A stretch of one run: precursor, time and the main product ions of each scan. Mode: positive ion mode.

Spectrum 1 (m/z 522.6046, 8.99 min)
strong (>30%): 520.578 516.832 423.250 414.251 414.223 391.288 318.165 310.310 309.278 298.170 271.319 243.123 205.151 184.892

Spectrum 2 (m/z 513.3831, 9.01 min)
strong (>30%): 513.377
medium (5-30%): 511.326 510.812 510.540 503.865 498.431 469.853 384.267 381.285 277.188 243.936 217.102 158.984 158.962

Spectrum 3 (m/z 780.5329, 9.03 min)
strong (>30%): 780.523
medium (5-30%): 777.534 777.481 719.441 653.419 620.419 541.304 423.349 391.221 313.270 313.216 291.212 241.107 173.112

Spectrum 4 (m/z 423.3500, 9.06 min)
strong (>30%): 423.344
medium (5-30%): 421.239 403.125 394.223 386.180 374.208 366.195 356.268 349.170 349.145 331.226 293.117 216.927 109.102

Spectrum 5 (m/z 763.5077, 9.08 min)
strong (>30%): 763.496
medium (5-30%): 535.289 469.276
weak (<5%): 759.987 601.449 584.857 470.281 317.208 286.249 285.247 211.232 211.207 185.042 148.115

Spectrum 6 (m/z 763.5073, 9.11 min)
strong (>30%): 535.284 469.278
medium (5-30%): 761.803 601.446 536.291 471.288 470.281 447.298 333.240 317.205 285.242 248.755 243.083 211.205

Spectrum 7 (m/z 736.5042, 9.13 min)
strong (>30%): 736.498 285.242
medium (5-30%): 721.485 577.451 559.434 479.559 479.372 349.238 331.226 286.249 275.203 269.177 229.147 195.139

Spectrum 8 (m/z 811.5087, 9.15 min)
strong (>30%): 809.540 808.525 648.357 533.281 520.306 519.293 315.192 226.952 131.092
medium (5-30%): 534.274 491.262 364.176 353.206 315.222

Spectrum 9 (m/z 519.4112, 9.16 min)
strong (>30%): 503.399 293.214 285.245 121.106
medium (5-30%): 517.376 509.302 501.391 393.192 309.284 291.197 278.210 226.953 189.173 93.068

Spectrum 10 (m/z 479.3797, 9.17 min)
strong (>30%): 477.357 477.296 477.035 398.667 381.234 345.681 341.208 270.275 268.293 258.304 256.268 230.236 213.165 194.093

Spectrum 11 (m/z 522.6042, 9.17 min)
strong (>30%): 520.596 520.403 519.402 503.413 478.131 464.176 382.264 305.690 293.211 291.192 286.248 285.247 203.184 189.165

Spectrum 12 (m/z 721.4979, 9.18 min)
strong (>30%): 562.453 561.448 286.247 285.242 259.208
medium (5-30%): 705.487 703.476 687.484 559.434 493.278 333.244 331.227 257.185 149.138

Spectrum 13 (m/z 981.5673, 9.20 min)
strong (>30%): 962.645 781.491 779.493 733.442 705.353 695.739 679.334 653.397 288.921 280.121 277.221 259.020 229.196 226.954

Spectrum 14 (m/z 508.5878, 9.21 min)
strong (>30%): 508.581
medium (5-30%): 506.292 505.303 475.315 463.349 423.332 394.712 373.169 344.188 289.188 284.303 254.249 204.109 123.116

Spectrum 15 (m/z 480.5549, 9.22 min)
strong (>30%): 480.548
medium (5-30%): 478.275 477.500 471.173 470.880 441.291 338.179 337.345 314.156 257.106 251.152 231.010 227.032 195.954

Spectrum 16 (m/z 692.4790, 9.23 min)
strong (>30%): 689.910 689.586 689.241 683.372 675.586 582.530 580.391 500.832 424.894 273.109 240.916 234.166 220.942 121.108

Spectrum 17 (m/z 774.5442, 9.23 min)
strong (>30%): 771.506 761.482 733.448 693.415 653.378 651.410 561.461 541.302 469.281 373.117 285.243 226.948 158.964
medium (5-30%): 772.833

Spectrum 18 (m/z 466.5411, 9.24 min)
strong (>30%): 466.536
weak (<5%): 463.280 448.448 426.133 423.267 407.448 403.713 377.932 353.143 332.825 313.304 242.285 240.894 239.158

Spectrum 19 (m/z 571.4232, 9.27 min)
strong (>30%): 569.399 550.521 278.285
medium (5-30%): 569.309 551.522 533.510 532.512 521.511 520.518 296.297 279.290 267.286 266.285 149.136

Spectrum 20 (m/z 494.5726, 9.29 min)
strong (>30%): 494.567
weak (<5%): 492.562 485.267 443.689 438.732 362.926 288.923 270.321 243.279 242.285 226.953 213.084 210.111 158.964

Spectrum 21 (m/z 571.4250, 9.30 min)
strong (>30%): 569.404 551.524 550.520 278.284
medium (5-30%): 552.519 533.514 532.511 521.515 297.299 296.296 280.294 279.286 267.291 266.283

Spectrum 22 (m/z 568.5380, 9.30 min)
strong (>30%): 551.519 550.519 278.285
medium (5-30%): 533.505 532.512 521.520 520.511 362.923 298.309 296.297 279.286 266.286 264.269 226.950

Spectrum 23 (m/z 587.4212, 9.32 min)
strong (>30%): 585.333 584.362 577.881 569.450 488.441 396.279 350.772 336.260 333.242 277.211 259.206 244.869 241.193 226.946

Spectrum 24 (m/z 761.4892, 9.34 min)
strong (>30%): 761.479 469.280
medium (5-30%): 757.384 535.290 534.267 533.273 461.322 455.184 347.267 315.193 311.256 288.923 285.240 121.104

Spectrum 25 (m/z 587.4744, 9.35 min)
strong (>30%): 585.451 585.409 570.468 569.449 517.797 489.308 467.540 313.247 311.253 264.270 226.960 198.080 163.148 133.100

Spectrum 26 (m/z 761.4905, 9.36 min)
strong (>30%): 761.482
medium (5-30%): 604.470 585.440 535.283 533.269 471.272 470.284 469.277 315.189 311.258 285.242 243.085
weak (<5%): 748.517 226.954

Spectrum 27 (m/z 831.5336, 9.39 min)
strong (>30%): 831.524 743.435
medium (5-30%): 829.503 761.487 745.448 744.437 731.443 702.447 591.318 551.277 535.296 519.291 453.206 226.948

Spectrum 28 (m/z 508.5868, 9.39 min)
strong (>30%): 508.580
medium (5-30%): 505.461 489.489 489.432 475.789 413.244 378.330 365.323 363.276 313.286 311.292 212.205 154.016 150.061

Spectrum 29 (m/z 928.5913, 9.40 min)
strong (>30%): 928.579
medium (5-30%): 852.739 834.425 739.468 590.525 566.895 550.042 487.268 422.240 362.988 262.930 226.954 218.146 167.071

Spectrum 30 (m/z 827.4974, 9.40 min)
strong (>30%): 825.537 824.509 813.508 743.433 519.293 466.530 465.209 329.121 315.106
medium (5-30%): 761.481 744.432 535.285 226.952 156.105

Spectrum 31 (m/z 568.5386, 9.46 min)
strong (>30%): 551.519 550.518 279.289 278.284
medium (5-30%): 552.535 533.505 532.510 311.294 296.292 266.282 264.267 252.267 226.953 185.133

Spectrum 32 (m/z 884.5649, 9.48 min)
strong (>30%): 884.553
medium (5-30%): 882.499 881.600 881.547 837.499 816.542 815.516 695.432 657.084 590.494 522.598 217.141 216.140 172.118

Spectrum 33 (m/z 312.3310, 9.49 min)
strong (>30%): 310.310 298.276 270.137 193.043 106.938 98.104

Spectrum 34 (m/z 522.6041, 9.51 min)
strong (>30%): 522.597
weak (<5%): 505.412 458.356 382.089 358.431 311.294 309.273 296.342 275.898 271.333 270.318 217.105 200.152 90.976

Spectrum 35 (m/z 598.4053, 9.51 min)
strong (>30%): 598.398
medium (5-30%): 596.444 595.822 595.565 595.420 595.379 583.374 564.367 475.173 422.886 402.303 271.271 193.043 105.068

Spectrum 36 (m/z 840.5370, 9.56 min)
strong (>30%): 840.525
medium (5-30%): 657.368 651.411 625.393 618.375 563.299 555.920 532.338 497.300 431.453 294.936 235.148 226.949 95.087

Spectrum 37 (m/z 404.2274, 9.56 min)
strong (>30%): 404.221 341.181
medium (5-30%): 394.235 392.231 363.152 342.187 317.173 305.216 289.142 284.851 234.057 184.131 179.034 159.000

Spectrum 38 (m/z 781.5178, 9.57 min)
strong (>30%): 781.509 693.416
medium (5-30%): 779.491 763.502 694.421 602.537 597.365 555.315 541.299 528.285 469.279 385.187 315.112 301.089

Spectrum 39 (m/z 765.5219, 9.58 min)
strong (>30%): 765.511
medium (5-30%): 762.482 607.430 603.443 586.456 585.442 498.911 470.282 469.278 424.894 311.260 305.212 288.929 261.223

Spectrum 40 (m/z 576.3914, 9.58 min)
strong (>30%): 576.384
medium (5-30%): 574.408 573.413 562.526 561.443 507.136 494.574 443.866 408.232 364.184 285.241 253.156 239.147 232.125

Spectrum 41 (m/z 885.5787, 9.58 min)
strong (>30%): 885.575
medium (5-30%): 883.542 882.611 881.613 815.535 814.657 575.350 547.336 508.593 395.176 362.932 317.219 277.219 219.175

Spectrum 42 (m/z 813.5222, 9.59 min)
strong (>30%): 813.511
medium (5-30%): 811.580 810.511 810.330 809.510 611.639 535.288 521.324 519.298 495.300 466.534 351.227 318.215 315.205

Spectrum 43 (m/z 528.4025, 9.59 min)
strong (>30%): 528.401
medium (5-30%): 526.813 526.402 525.618 525.362 524.594 520.114 497.290 462.272 397.013 290.300 255.234 219.213 198.142

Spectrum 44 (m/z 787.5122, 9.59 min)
strong (>30%): 787.504 543.294 489.247
medium (5-30%): 785.546 784.520 783.513 611.466 544.304 495.303 490.251 305.210 271.163 175.150 97.112

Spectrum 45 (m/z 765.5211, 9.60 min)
strong (>30%): 765.510
medium (5-30%): 763.489 762.478 603.460 469.276
weak (<5%): 761.463 691.484 585.450 537.310 470.285 273.181 249.110 243.083 219.204

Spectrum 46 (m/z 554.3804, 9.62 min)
strong (>30%): 554.375
medium (5-30%): 551.634 551.595 551.529 544.898 543.388 536.508 492.527 490.974 456.183 243.176
weak (<5%): 538.586 417.240 156.951

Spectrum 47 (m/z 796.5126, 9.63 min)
strong (>30%): 796.501
medium (5-30%): 794.540 794.467 793.511 793.485 792.472 624.517 607.379 581.369 491.249 461.797 307.231 109.102 98.035

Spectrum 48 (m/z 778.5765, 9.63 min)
strong (>30%): 778.565 764.494 763.497 694.416 693.419 602.530 469.278 469.228 425.202 283.284 282.280
medium (5-30%): 688.934 613.487 522.590

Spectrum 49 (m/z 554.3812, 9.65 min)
strong (>30%): 552.635 552.527 552.400 552.368 551.909 545.604 539.985 537.504 525.810 489.436 429.306 390.238 325.274 264.272

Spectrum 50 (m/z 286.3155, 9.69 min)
strong (>30%): 284.293 205.083 202.900
medium (5-30%): 268.301 247.880 228.109 225.180 216.926 215.905 191.176 151.804 145.048

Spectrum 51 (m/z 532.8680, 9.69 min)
strong (>30%): 530.396 529.395
medium (5-30%): 530.528 529.892 489.488 475.267 453.792 435.362 404.912 371.176 264.273 193.190 166.906 133.107

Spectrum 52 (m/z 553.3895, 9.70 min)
strong (>30%): 551.621 551.348 550.626 543.389 536.503 491.537 472.179 313.306 311.306 264.296 252.268 250.222 247.122 211.200

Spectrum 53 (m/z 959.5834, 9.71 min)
strong (>30%): 957.561 682.344 681.344 519.304
medium (5-30%): 803.532 798.512 797.521 713.283 683.353 634.874 526.850 417.339 335.260 145.053

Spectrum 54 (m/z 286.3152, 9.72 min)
strong (>30%): 286.312
medium (5-30%): 284.332 284.297 268.257 245.892 243.902 216.918 200.955 192.988 144.103

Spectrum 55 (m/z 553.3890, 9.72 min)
strong (>30%): 553.382
medium (5-30%): 551.631 551.366 550.627 550.517 546.687 544.897 536.513 496.265 287.115 243.182 241.197 144.017 107.087

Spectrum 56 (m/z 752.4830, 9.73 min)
strong (>30%): 750.488 749.490 710.383 709.375 685.897 564.363 563.359 537.339 276.096 217.157
medium (5-30%): 618.462 538.346 495.560 246.160

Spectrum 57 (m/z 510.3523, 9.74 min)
strong (>30%): 510.346 508.581
medium (5-30%): 306.902 226.957
weak (<5%): 508.412 441.767 373.717 329.252 320.936 307.829 282.317 249.056 183.100 166.094

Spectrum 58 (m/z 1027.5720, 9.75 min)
strong (>30%): 960.572 959.567
medium (5-30%): 1025.777 1025.602 1007.771 981.560 961.576 711.058 642.447 347.307 229.154 191.179 177.161 107.964

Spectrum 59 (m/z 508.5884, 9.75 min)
strong (>30%): 506.364 505.809 489.272 480.775 371.165 284.299 270.309 261.100 253.301 232.130 226.954 199.218 142.942 133.100

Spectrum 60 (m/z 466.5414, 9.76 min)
strong (>30%): 466.535
weak (<5%): 449.440 403.249 402.235 386.090 382.229 343.209 293.154 243.287 242.287 239.836 224.223 214.274 176.032

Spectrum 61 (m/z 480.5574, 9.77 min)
strong (>30%): 480.551
medium (5-30%): 465.511 458.919
weak (<5%): 478.266 476.418 465.554 462.438 424.471 313.286 306.163 285.287 271.064 242.284 149.131

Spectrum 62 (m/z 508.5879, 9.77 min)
strong (>30%): 508.581
weak (<5%): 505.259 504.092 443.157 424.352 341.348 336.264 321.234 320.230 270.319 256.301 235.138 226.951 149.100

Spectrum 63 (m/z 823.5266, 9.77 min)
strong (>30%): 823.518
medium (5-30%): 821.593 819.592 785.608 661.476 568.270 567.281 498.319 349.223 349.194 266.906 264.244 255.847 173.046

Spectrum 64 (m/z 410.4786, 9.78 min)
strong (>30%): 410.473
medium (5-30%): 404.217 371.706 349.175 347.211 343.137 341.235 324.233 323.229 302.062 253.073 251.095 193.016 119.089

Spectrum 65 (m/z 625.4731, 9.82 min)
strong (>30%): 625.465
medium (5-30%): 340.353
weak (<5%): 622.379 604.466 593.877 567.203 559.524 376.653 373.189 288.924 285.738 282.284 269.971 220.937

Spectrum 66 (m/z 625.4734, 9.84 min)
strong (>30%): 625.468
medium (5-30%): 623.486 623.400 578.681 503.821 467.518 462.323 365.172 356.914 311.291 203.031 158.969 147.117 94.071

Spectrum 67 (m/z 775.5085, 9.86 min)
strong (>30%): 775.497
medium (5-30%): 519.290 498.275 497.275 494.561 480.531 469.278 383.168 282.284 268.108 244.092 228.952 185.042 97.031

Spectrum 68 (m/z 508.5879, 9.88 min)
strong (>30%): 508.580
medium (5-30%): 506.571 506.495 439.144 346.800 308.894 300.863 284.329 238.911 226.952 176.064
weak (<5%): 466.748 256.261 184.890

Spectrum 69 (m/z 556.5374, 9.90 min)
strong (>30%): 539.522 538.517 284.296
medium (5-30%): 554.870 554.381 553.877 553.378 536.502 520.511 518.500 502.500 480.278 267.287 266.283

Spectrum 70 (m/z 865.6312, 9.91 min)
strong (>30%): 865.620
medium (5-30%): 863.632 837.997 727.457 660.811 605.296 566.884 455.311 401.250 313.247 308.888 283.260 226.952 219.209

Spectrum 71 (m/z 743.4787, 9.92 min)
strong (>30%): 743.468 561.450 491.255
medium (5-30%): 716.481 658.422 580.448 562.456 493.281 492.260 430.923 286.249 285.242 277.218 233.241

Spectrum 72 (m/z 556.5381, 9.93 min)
strong (>30%): 553.380 538.518 284.296
medium (5-30%): 554.380 553.873 539.521 538.576 521.498 307.229 285.295 272.261 266.287 254.287 158.961

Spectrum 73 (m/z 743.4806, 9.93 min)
strong (>30%): 493.277 492.271 491.259 285.247
medium (5-30%): 598.349 562.453 561.455 494.342 441.281 374.199 308.234 307.225 173.140 161.157

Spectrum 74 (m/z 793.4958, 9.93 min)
strong (>30%): 793.486 791.521
medium (5-30%): 790.506 632.089 519.269 518.281 517.279 513.314 511.301 498.918 497.312 494.576 333.240 170.997

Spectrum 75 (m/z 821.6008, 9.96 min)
strong (>30%): 821.593
medium (5-30%): 819.688 819.593 818.544 751.529 740.323 515.254 483.536 390.851 371.168 309.271 242.927 226.951 214.014

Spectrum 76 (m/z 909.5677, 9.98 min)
strong (>30%): 909.556
medium (5-30%): 681.345 631.329
weak (<5%): 748.507 747.499 682.351 633.336 632.333 469.276 405.136 347.094 286.239 285.243 226.953

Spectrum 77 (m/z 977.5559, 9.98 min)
strong (>30%): 910.557 909.556
medium (5-30%): 975.579 932.544 912.562 911.558 807.518 681.343 631.324 466.543
weak (<5%): 974.232 469.331 430.201 421.138

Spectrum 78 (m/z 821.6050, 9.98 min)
strong (>30%): 821.597 819.593
medium (5-30%): 819.547 818.597 818.544 798.528 778.947 721.481 596.396 371.169 322.181 303.260 246.054 137.099

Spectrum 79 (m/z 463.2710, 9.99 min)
strong (>30%): 405.733 349.159 335.188 317.179 291.029 285.243 242.286 239.143 205.160 203.028 189.009 178.031 163.123 139.002

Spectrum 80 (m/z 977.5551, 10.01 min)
strong (>30%): 910.555 909.553
medium (5-30%): 912.565 911.561 631.330 343.134 226.953
weak (<5%): 977.549 974.641 966.125 898.586 653.429 271.208 173.135

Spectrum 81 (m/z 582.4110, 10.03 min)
strong (>30%): 582.403 579.516
medium (5-30%): 580.518 580.428 579.354 579.298 564.520 563.533 563.129 560.186 276.281 262.253 226.956 124.074

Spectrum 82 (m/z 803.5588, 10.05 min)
strong (>30%): 413.267
medium (5-30%): 761.479 721.448 681.420 497.308 414.269 301.139
weak (<5%): 789.509 762.478 682.418 679.435 569.327 498.311 415.274

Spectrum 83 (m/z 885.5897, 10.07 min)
strong (>30%): 495.300 494.566 413.266
medium (5-30%): 885.577 497.305 496.568 496.301 495.567 414.272
weak (<5%): 883.626 536.351 498.309 415.282 226.950

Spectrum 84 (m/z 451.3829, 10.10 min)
strong (>30%): 413.266
medium (5-30%): 449.308 449.251 414.269 393.736 373.292 338.362 323.013 302.124 272.110 266.760 218.938 135.118 112.987

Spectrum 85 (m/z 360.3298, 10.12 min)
strong (>30%): 226.948 158.966
medium (5-30%): 358.357 339.948 307.226 298.156 234.196 227.002

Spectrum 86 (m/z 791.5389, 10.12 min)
strong (>30%): 791.529 789.512 491.260
medium (5-30%): 681.401 544.291 543.293 535.288 498.316 497.311 492.266 484.303 452.375 451.378 313.278

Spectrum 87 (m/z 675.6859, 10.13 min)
strong (>30%): 338.341
medium (5-30%): 673.459 340.347 339.345 339.274 339.197 335.207 322.324 321.318 303.302 282.280 277.152 187.050 111.119

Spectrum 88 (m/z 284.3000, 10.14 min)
strong (>30%): 284.297
weak (<5%): 254.176 253.219 247.248 247.142 219.994 208.974 197.873 156.152 154.934 111.121 111.079 53.036 46.963

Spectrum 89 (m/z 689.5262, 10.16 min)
strong (>30%): 689.517
medium (5-30%): 687.521 687.424 686.635 686.437 625.122 622.497 519.497 490.475 420.896 339.296 338.999 258.778 175.149

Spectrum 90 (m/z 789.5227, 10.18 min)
strong (>30%): 789.513 786.045 497.309 491.263
medium (5-30%): 785.603 785.528 720.475 719.469 543.292 533.279 514.879 451.364 313.271 219.060

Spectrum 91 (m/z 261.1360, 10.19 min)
strong (>30%): 261.133
medium (5-30%): 259.279 259.153 259.121 259.027 241.274 219.139 217.114 192.972 190.978 180.982 148.033 132.042

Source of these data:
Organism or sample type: Cyanobacteria
Instrument: maXis
Preparation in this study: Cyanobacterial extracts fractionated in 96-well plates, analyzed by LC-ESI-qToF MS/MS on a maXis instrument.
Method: LC-ESI-qToF MS/MS, maXis
Title: Cyanobacteria
